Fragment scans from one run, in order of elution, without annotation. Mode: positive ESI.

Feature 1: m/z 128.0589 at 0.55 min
mass = np.array([128.0603,111.0280,110.0231,100.0767,86.0947,84.0431])
h = np.array([46,19,96,21,100,79])

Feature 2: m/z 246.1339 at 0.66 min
mass = np.array([246.1347,230.1387,229.1189,228.1258,227.1031,227.0598,219.1396,218.1350,218.1092,201.1269,200.1295,182.1158,131.0571,128.1085,127.0051,126.0105,107.0843,86.0954])
h = np.array([100,11,15,37,7,16,6,12,5,5,63,15,25,5,7,18,6,8])

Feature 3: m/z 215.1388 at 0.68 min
mass = np.array([215.1403,193.0368,186.0941,179.0871,175.0285,169.1377,165.0439,154.0911,147.1169,147.0646,143.0044,142.0506,137.0721,130.0742,129.1035,128.0753,116.0744,114.0564])
h = np.array([100,7,8,11,7,9,13,9,6,8,6,7,8,7,8,7,6,6])

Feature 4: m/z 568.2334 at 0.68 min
mass = np.array([468.0683,342.1539,326.1520,321.1056,318.1508,317.1368,316.1373,316.0992,280.1182,275.1049,275.0754,274.0758,265.1206,254.1354,251.0966,244.0789,160.0311,137.0488])
h = np.array([8,7,7,8,8,15,100,26,7,8,25,7,7,6,6,10,6,6])

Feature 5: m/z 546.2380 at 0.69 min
mass = np.array([413.8617,316.1314,316.0983,296.1712,295.1563,294.1558,294.0926,277.1506,276.1425,258.1358,254.1389,248.1481,235.9818,232.1324,230.1379,212.1279,161.0670,137.0427])
h = np.array([7,12,15,6,27,95,7,16,100,20,5,8,6,5,38,8,7,13])

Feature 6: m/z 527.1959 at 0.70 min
mass = np.array([527.1883,480.1836,402.1143,317.1059,303.0294,294.1578,285.1862,276.1089,275.1067,275.0761,246.1275,236.0608,234.0712,231.0874,206.0657,159.0281,152.1300,144.0981])
h = np.array([6,9,8,6,11,10,7,6,57,100,6,8,6,6,6,64,7,6])

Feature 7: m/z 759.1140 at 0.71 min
mass = np.array([623.0378,622.0278,621.9592,477.9904,456.0150,413.9351,331.9536,277.9546,276.0782,269.9391,269.0938,248.0928,246.1325,243.9373,139.0942,138.0904,122.0713,121.0647])
h = np.array([24,100,5,6,5,5,5,5,5,5,6,6,5,5,8,28,5,22])

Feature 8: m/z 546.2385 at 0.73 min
mass = np.array([316.1354,308.1170,295.1584,294.1550,291.0690,276.1442,260.0884,258.1292,248.0808,231.1450,230.1377,212.1264,202.0643,201.0110,168.0970,137.0456,132.1051,116.1100])
h = np.array([13,4,16,100,6,64,5,20,4,5,23,7,6,6,5,9,13,5])

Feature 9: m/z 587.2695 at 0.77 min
mass = np.array([455.1473,422.1650,316.1346,312.0694,296.1583,295.1564,294.1567,294.0934,277.1510,276.1434,275.0705,259.1336,258.1346,248.0835,231.1354,230.1382,152.0626,132.1016])
h = np.array([3,5,6,3,3,21,100,5,17,76,3,5,9,4,5,34,5,9])

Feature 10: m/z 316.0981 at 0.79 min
mass = np.array([301.3582,296.1136,294.1681,280.1116,278.1026,250.1080,245.0138,244.0829,236.1271,202.0311,196.0851,187.0683,171.0166,163.0664,154.0845,119.0444,117.0561,87.0307])
h = np.array([46,100,38,48,70,85,38,80,66,34,53,44,42,35,89,38,40,35])

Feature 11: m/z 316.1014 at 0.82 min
mass = np.array([316.1004,300.9924,298.1321,296.1164,290.0232,268.1289,245.0225,244.0781,226.0736,218.1111,212.0451,208.0600,203.0767,202.0655,196.0979,161.0467,143.0297,131.0608])
h = np.array([100,25,30,48,18,25,54,29,28,17,18,31,19,27,33,17,27,17])

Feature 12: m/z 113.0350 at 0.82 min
mass = np.array([113.0342,96.0069])
h = np.array([100,11])

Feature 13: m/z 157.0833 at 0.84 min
mass = np.array([157.0842,146.9791,139.0395,137.9621,137.0334,129.0280,128.0606,116.9471,106.9926,100.0368,95.9743])
h = np.array([100,5,6,6,6,8,8,5,20,7,5])

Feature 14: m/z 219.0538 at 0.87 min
mass = np.array([219.0500,209.0684,191.0611,181.0395,176.9385,174.0677,173.0529,172.1451,163.0267,155.0885,151.0514,148.0628,136.9513,130.1103,130.0547,129.0239,88.0437,84.0792])
h = np.array([58,100,76,51,58,45,34,27,54,33,27,55,27,33,37,40,37,43])

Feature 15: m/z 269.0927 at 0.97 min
mass = np.array([253.1209,252.1288,201.0252,197.0278,192.0921,182.0845,165.0632,155.0580,153.0422,152.0566,138.0479,137.0464,136.0163,129.0749,121.0649,117.0522,115.0382,84.0809])
h = np.array([4,6,4,4,4,3,3,4,13,80,15,100,4,4,7,11,4,4])

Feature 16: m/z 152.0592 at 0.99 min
mass = np.array([152.0582,149.1098,147.0325,144.9348,134.9901,132.0626,131.0556,126.0354,124.0774,122.0414,110.0719,109.0518,106.9911,89.0548,79.0573])
h = np.array([100,17,9,16,17,8,12,13,12,10,9,9,13,13,10])

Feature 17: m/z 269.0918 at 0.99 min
mass = np.array([269.0889,253.0378,250.0602,244.0243,225.0517,208.1035,195.0170,163.0179,153.0412,152.0567,138.0476,137.0458,136.0636,135.0329,133.0135,117.0583,84.0771,83.0445])
h = np.array([5,4,3,3,3,4,3,3,25,36,8,100,5,6,6,4,3,2])

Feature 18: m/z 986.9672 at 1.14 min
mass = np.array([823.9325,822.9048,821.8894,804.8900,803.8983,656.7851,652.9667,640.8288,626.7754,602.9130,560.8927,528.8806,458.9208,410.0288,374.9856,373.1482,167.0880,159.0284])
h = np.array([16,67,100,17,31,13,17,12,13,31,25,13,12,12,43,14,15,12])

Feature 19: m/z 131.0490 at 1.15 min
mass = np.array([131.0476,120.9821,113.0557,104.0557,103.0531,90.0906,86.0981,84.9596])
h = np.array([26,5,4,22,100,4,23,34])

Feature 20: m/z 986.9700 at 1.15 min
mass = np.array([895.1058,822.9018,821.8856,804.8717,803.8715,773.3630,730.8195,652.9762,626.7731,602.9103,542.8926,528.8743,500.8779,414.8264,374.9837,248.0770,185.0749,166.0882])
h = np.array([6,20,100,9,23,6,10,8,6,13,7,6,10,8,14,6,6,9])

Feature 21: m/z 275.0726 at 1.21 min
mass = np.array([273.1837,257.1132,255.0357,224.0428,202.0420,193.0892,177.0119,175.1192,174.0423,168.0656,165.0418,160.0330,159.0298,140.0368,138.0540,131.0833,101.0218,81.0342])
h = np.array([6,11,8,6,6,6,7,8,14,11,5,12,100,9,12,6,11,6])

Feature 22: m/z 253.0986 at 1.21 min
mass = np.array([251.1140,236.1024,213.9265,195.1115,194.1287,189.0124,188.0688,167.1179,154.9482,138.0488,137.0453,136.0772,119.0382,117.0542,110.0347,99.0444,91.0680])
h = np.array([2,2,2,13,4,5,2,2,3,5,100,3,3,9,3,2,3])

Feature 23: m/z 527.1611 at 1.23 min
mass = np.array([525.2184,497.4579,391.0924,389.0308,388.1191,372.0876,316.0966,295.0292,277.0898,276.0812,275.0746,272.1162,228.0229,211.0083,166.0859,160.0322,159.0287,158.9273])
h = np.array([5,5,5,6,4,6,5,8,4,13,100,4,6,5,6,13,87,5])

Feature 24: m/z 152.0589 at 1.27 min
mass = np.array([152.0565,136.0102,135.0301,134.9435,134.0948,134.0491,110.0349,89.0598,88.9899])
h = np.array([100,4,13,8,4,3,4,4,4])

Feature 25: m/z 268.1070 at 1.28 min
mass = np.array([254.0374,197.0331,193.0398,168.0904,167.0834,166.0871,165.8936,154.0396,153.0382,152.0560,139.0868,135.0279,121.0838,120.0817,117.0537,110.0331,109.0992,101.0756])
h = np.array([3,3,3,5,5,5,3,3,14,100,3,10,13,12,4,3,3,3])

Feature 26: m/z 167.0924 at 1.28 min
mass = np.array([167.0890,149.0603,131.0486,121.0836,120.0805,103.0537])
h = np.array([6,3,3,13,100,2])

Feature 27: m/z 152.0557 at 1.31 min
mass = np.array([152.0566,135.0302,125.0015,105.0343])
h = np.array([100,13,4,4])

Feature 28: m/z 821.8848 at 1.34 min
mass = np.array([821.8877,804.8828,803.8705,730.8270,656.7946,626.7720,602.9099,591.9484,575.9249,560.8988,542.8894,528.8702,500.8818,449.0177,374.9818,321.1029,301.9284,300.9539])
h = np.array([74,18,100,19,18,25,38,13,23,16,15,19,30,33,33,15,18,13])

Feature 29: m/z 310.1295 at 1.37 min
mass = np.array([310.1284,291.1513,282.1263,272.2039,264.1323,255.0720,255.0497,246.1140,219.0559,206.9892,204.0980,179.0913,177.0130,175.1312,166.0804,160.0754,132.0796,120.0805])
h = np.array([100,9,11,8,17,8,7,11,12,7,7,8,7,8,8,9,13,9])

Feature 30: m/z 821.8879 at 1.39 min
mass = np.array([821.8853,804.8812,803.8761,779.8801,730.8172,656.7927,652.9733,626.7756,602.9105,575.9251,560.8960,542.8890,500.8776,451.8224,449.0212,374.9837,248.0821,175.0254])
h = np.array([85,22,100,12,21,12,11,17,17,11,28,31,36,9,21,31,8,9])

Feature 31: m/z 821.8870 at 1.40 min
mass = np.array([821.8859,804.8856,803.8786,730.8253,656.7908,639.7595,626.7653,602.9108,575.9243,560.9031,542.8904,528.8759,500.8816,466.0459,449.0244,374.9824,357.9474,301.9272])
h = np.array([70,21,100,16,20,8,10,21,11,13,9,11,38,12,21,38,11,18])

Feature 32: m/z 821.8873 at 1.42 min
mass = np.array([821.8878,804.8827,803.8806,779.8732,730.8267,652.9718,626.7689,602.9102,575.9156,560.9000,542.8949,528.8740,501.8841,500.8764,449.0219,435.0062,374.9862,301.9281])
h = np.array([77,34,100,7,21,18,20,23,6,15,7,13,10,21,19,6,22,9])

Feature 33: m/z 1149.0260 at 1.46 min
mass = np.array([1007.9205,859.8427,848.9991,843.5256,843.0231,840.8702,777.9114,662.9089,613.9517,587.7340,502.8239,366.1893,329.1420,328.1366,327.2414,311.1212,310.1251,292.1162])
h = np.array([8,8,8,9,11,10,9,8,9,8,11,7,19,100,8,14,65,8])

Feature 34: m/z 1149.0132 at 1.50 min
mass = np.array([884.7979,821.8776,780.3923,717.9697,669.8786,501.9776,493.1323,474.9189,428.0092,329.1339,328.1398,327.7394,310.1262,292.1164,253.1481,166.0890,162.0956,161.0671])
h = np.array([7,9,7,10,8,10,8,8,7,19,84,7,100,29,10,14,7,9])

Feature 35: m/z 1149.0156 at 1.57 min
mass = np.array([843.8585,841.3593,780.8685,673.8102,628.8709,551.7245,329.1468,328.1394,328.0823,311.1306,310.1284,293.1224,292.1208,282.1339,264.1222,246.1119,220.1699,179.0898])
h = np.array([10,5,6,5,5,7,17,77,6,6,100,10,14,13,12,8,7,5])

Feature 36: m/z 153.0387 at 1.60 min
mass = np.array([153.0402,141.0719,136.0140])
h = np.array([100,10,13])

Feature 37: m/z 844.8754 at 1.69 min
mass = np.array([840.8569,769.8511,744.1948,728.8010,719.3643,710.9535,709.4688,693.9927,646.9099,622.0308,605.8931,583.0616,539.9048,282.1674,224.1735,224.0934,222.0878,220.0309])
h = np.array([100,67,67,97,74,77,74,64,80,85,67,67,64,67,69,72,67,74])

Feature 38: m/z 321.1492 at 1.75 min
mass = np.array([321.1507,319.1320,303.1323,302.1312,290.1519,268.9557,258.1075,246.0169,245.0697,213.0076,187.0817,184.0055,170.0422,164.1005,161.0287,127.0523,84.0816])
h = np.array([100,26,5,9,9,6,6,7,7,9,9,7,6,6,5,8,6])

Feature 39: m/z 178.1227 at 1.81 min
mass = np.array([178.1241,166.9961,143.0775,132.0788,130.9617,119.0509,87.0442,84.9604])
h = np.array([100,14,11,5,6,16,7,7])

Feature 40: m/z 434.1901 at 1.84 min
mass = np.array([434.1902,392.1698,376.9820,252.0857,244.1103,236.0622,235.0591,234.1025,228.0356,225.0317,203.9368,203.0881,201.0657,186.0675,178.0059,167.0685,141.0694,140.0672])
h = np.array([100,8,8,8,8,9,8,9,8,13,7,7,17,7,6,9,9,25])

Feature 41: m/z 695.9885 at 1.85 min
mass = np.array([695.9913,677.9852,677.9489,653.9817,605.9254,604.9371,569.1057,562.9166,528.0764,527.0775,478.0278,466.0529,436.0112,374.9828,324.1269,323.1236,249.0874,231.0716])
h = np.array([100,33,11,88,15,23,16,54,17,34,12,12,22,21,12,83,18,14])

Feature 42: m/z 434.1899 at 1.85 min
mass = np.array([434.1881,416.1817,357.2206,350.1630,346.9831,323.1587,274.1489,262.0188,257.2106,256.1261,202.0861,201.0733,189.0882,169.0975,140.0673,138.9098,127.0830,112.0779])
h = np.array([100,21,5,5,6,5,5,5,7,6,6,14,6,6,9,5,7,6])

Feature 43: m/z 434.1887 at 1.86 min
mass = np.array([434.1894,431.6774,392.1882,377.0100,373.9917,304.1056,289.1682,283.2712,272.1390,253.1117,250.1550,249.0111,241.0170,215.0867,169.0981,127.0891,102.1221,84.0850])
h = np.array([100,4,9,4,4,5,4,5,5,4,4,5,4,6,14,7,4,5])

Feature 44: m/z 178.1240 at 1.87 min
mass = np.array([178.1230,160.9649,145.0237,130.0549,128.9534,121.0634,119.0487,91.0561,78.0701])
h = np.array([100,5,8,8,5,9,19,6,8])

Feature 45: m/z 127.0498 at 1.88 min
mass = np.array([127.0484,110.0264,100.0744,84.9595])
h = np.array([100,17,5,13])

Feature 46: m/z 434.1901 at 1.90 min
mass = np.array([434.1897,392.1881,348.1743,318.0963,316.1324,304.1155,266.1322,257.1956,246.1265,241.1718,219.1015,201.0695,183.1235,169.0938,168.1129,159.0583,157.0174,127.0861])
h = np.array([100,4,3,3,3,7,4,5,5,4,4,5,3,11,4,6,4,10])

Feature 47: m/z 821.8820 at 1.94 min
mass = np.array([821.8890,804.8831,803.8750,779.8767,730.8236,656.7840,652.9703,626.7772,602.9155,575.9258,560.8972,542.8882,528.8752,500.8800,449.0197,374.9840,321.1084,301.9302])
h = np.array([95,29,100,11,16,10,15,17,13,15,23,14,16,23,33,28,12,16])

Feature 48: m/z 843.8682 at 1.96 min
mass = np.array([843.8655,841.8589,841.3354,840.8628,823.8870,602.9407,576.8360,561.8923,542.8771,528.8726,504.8815,444.9184,439.4252,434.2005,384.9343,367.0766,356.9530,108.8685])
h = np.array([100,6,7,10,7,5,5,5,8,14,4,5,5,5,5,4,5,6])

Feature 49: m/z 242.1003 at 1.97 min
mass = np.array([242.1015,225.1177,222.1530,197.0734,196.1016,178.0647,173.0351,172.9518,156.0113,134.0563,127.0471,126.0833,112.0361])
h = np.array([100,8,6,6,5,10,8,6,7,6,10,8,15])

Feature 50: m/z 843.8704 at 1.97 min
mass = np.array([843.8659,840.8530,740.4135,694.2099,673.4679,602.9219,540.4736,528.8854,474.9987,465.0238,323.9169,316.0074,302.0609,273.9262,226.1069,221.0942,212.0254,185.0416])
h = np.array([100,22,5,5,7,12,6,6,5,5,6,6,5,5,6,5,6,5])

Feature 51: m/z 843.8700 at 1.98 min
mass = np.array([843.8679,841.3878,840.8604,686.8293,675.9772,619.9492,603.8987,602.9089,588.0493,528.8721,503.8215,435.0246,411.8389,404.0222,270.0849,255.9447,229.2381,225.1034])
h = np.array([100,11,16,5,4,6,4,12,5,15,5,4,4,4,3,5,5,3])

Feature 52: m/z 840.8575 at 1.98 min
mass = np.array([840.8645,821.8885,803.8779,713.9516,656.8091,603.9139,602.9120,542.8914,528.8766,466.0489,449.0139,424.8881,374.9894,357.9697,339.9437,283.0424,263.7742,215.1351])
h = np.array([54,100,66,26,48,33,66,28,66,36,56,28,62,40,25,27,28,25])

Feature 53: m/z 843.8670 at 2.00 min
mass = np.array([843.8690,841.4026,841.3499,840.8632,804.8818,803.8658,731.8325,693.9703,680.2041,622.0227,619.9279,602.9102,587.8786,528.8872,514.8279,455.8336,433.9914,233.0936])
h = np.array([100,3,11,18,5,3,2,4,3,3,3,6,3,4,3,3,2,2])

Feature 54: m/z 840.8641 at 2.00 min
mass = np.array([840.8611,821.8831,804.8874,803.8732,803.7110,693.9917,652.8002,603.9132,602.9138,558.8442,542.8865,528.8755,473.1740,449.0204,375.9905,215.1421,188.0574,162.0205])
h = np.array([34,88,26,69,24,19,39,21,37,22,48,100,19,59,22,18,18,18])

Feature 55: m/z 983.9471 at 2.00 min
mass = np.array([887.0419,822.8912,821.8856,821.8145,804.3986,803.8804,751.0401,626.7739,602.9055,560.8963,528.8765,484.8201,449.0174,435.0064,374.9817,355.0806,349.1211,327.0180])
h = np.array([11,22,100,9,9,31,9,9,25,18,19,9,30,10,13,14,11,14])

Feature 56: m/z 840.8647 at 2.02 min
mass = np.array([840.8623,822.8870,821.8856,803.8745,803.8297,603.9224,602.9167,591.9333,560.9030,542.8928,529.8691,528.8726,501.8888,500.8847,451.8325,450.0344,374.9789,274.0526])
h = np.array([62,18,92,100,21,31,72,19,25,52,27,60,19,17,19,22,44,23])

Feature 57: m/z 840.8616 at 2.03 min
mass = np.array([840.8570,822.8933,821.8907,804.8834,803.8710,656.7877,602.8987,542.8876,528.8795,500.8857,449.0461,449.0139,439.4268,413.8120,411.8344,399.1765,374.9870,301.9257])
h = np.array([47,33,100,11,32,21,21,22,31,34,14,17,11,14,11,11,24,18])

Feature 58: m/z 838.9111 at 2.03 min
mass = np.array([823.8777,822.8899,821.8784,804.8953,803.8796,779.8782,730.8180,602.9100,560.8952,542.9036,528.8770,500.8807,450.0280,439.4262,412.8306,375.9840,374.9851,301.9329])
h = np.array([14,35,100,15,54,16,14,66,22,26,18,21,14,18,15,21,19,14])

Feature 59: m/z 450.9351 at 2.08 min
mass = np.array([439.9247,439.4279,435.7479,430.9257,430.4187,403.0321,377.9529,375.9692,367.2370,337.2684,301.9258,289.9827,232.0173,210.0407,191.1274,166.8660,148.0653,116.9859])
h = np.array([22,100,8,10,41,8,8,18,7,8,23,7,7,7,9,21,9,11])

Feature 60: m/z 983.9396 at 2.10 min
mass = np.array([822.8916,821.8862,804.8796,803.8799,730.8203,656.7924,652.9729,626.7745,602.9093,575.9246,560.8949,542.8840,528.8785,500.8794,466.0426,449.0168,374.9812,301.9266])
h = np.array([24,100,9,33,6,6,9,10,13,8,9,5,9,9,7,15,11,7])

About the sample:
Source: Homo sapiens
Instrument: maXis
Study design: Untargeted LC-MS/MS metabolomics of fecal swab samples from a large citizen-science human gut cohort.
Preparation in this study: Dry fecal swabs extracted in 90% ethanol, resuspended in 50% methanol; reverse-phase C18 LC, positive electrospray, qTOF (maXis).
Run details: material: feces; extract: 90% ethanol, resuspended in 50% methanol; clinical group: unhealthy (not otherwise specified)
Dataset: AmericanGut3K dataset
Repository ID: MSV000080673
